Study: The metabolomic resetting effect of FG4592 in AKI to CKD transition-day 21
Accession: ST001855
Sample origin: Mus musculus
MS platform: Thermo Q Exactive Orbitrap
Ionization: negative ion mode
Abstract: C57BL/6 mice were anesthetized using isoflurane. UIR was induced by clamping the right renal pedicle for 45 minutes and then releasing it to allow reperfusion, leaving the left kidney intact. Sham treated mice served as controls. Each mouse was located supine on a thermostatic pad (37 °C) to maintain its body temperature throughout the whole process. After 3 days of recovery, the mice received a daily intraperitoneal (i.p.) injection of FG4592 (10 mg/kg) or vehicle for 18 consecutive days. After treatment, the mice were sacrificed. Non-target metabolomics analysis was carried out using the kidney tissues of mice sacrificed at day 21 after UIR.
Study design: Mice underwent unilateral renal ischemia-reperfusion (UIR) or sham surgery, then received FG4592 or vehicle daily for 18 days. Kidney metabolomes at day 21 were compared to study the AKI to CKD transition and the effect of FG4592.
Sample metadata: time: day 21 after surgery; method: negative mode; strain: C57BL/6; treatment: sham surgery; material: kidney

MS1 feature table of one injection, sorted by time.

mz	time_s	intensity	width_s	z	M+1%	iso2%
487.091	804	7.8e4	23	-	-	-
882.552	804	6.9e4	12	-	-	-
196.984	804	6.1e4	11	-	-	-
667.535	806	4.4e5	11	1	49	-
287.166	806	3.8e5	8	-	-	-
455.192	806	3.3e5	9	-	-	-
572.301	806	3.1e5	6	-	-	-
727.325	806	2.1e5	8	1	66	-
516.087	806	2.0e5	15	-	-	-
118.926	806	1.6e5	25	-	-	-
441.102	806	1.5e5	14	-	-	-
82.953	806	1.3e5	19	-	-	-
143.921	806	1.1e5	70	-	-	-
274.094	806	1.1e5	11	-	-	-
331.268	806	1.0e5	39	-	-	-
884.539	806	7.9e4	14	1	59	-
561.306	806	7.6e4	9	-	-	-
200.949	806	7.2e4	8	-	-	-
142.923	807	5.1e5	89	-	-	-
255.233	807	4.5e5	44	1	22	-
533.290	807	4.4e5	6	-	-	-
279.233	807	4.1e5	73	1	27	-
542.105	807	2.8e5	28	-	-	-
117.918	807	2.2e5	14	-	-	-
616.363	807	2.1e5	12	-	-	-
556.319	807	1.3e5	14	-	-	-
126.928	807	1.1e5	6	-	-	-
445.191	807	1.0e5	9	-	-	-
211.061	807	8.4e4	110	-	-	-
132.922	809	3.3e5	22	-	-	-
669.328	809	2.8e5	5	-	-	-
369.241	809	2.1e5	16	-	-	-
202.965	809	2.0e5	16	-	-	-
113.925	809	2.0e5	19	-	-	-
126.904	809	1.7e5	12	-	-	-
109.933	809	1.5e5	61	-	-	-
85.998	809	1.3e5	22	-	-	-
140.034	809	1.3e5	242	-	-	-
447.252	809	1.3e5	6	-	-	-
575.053	809	1.3e5	17	-	-	-
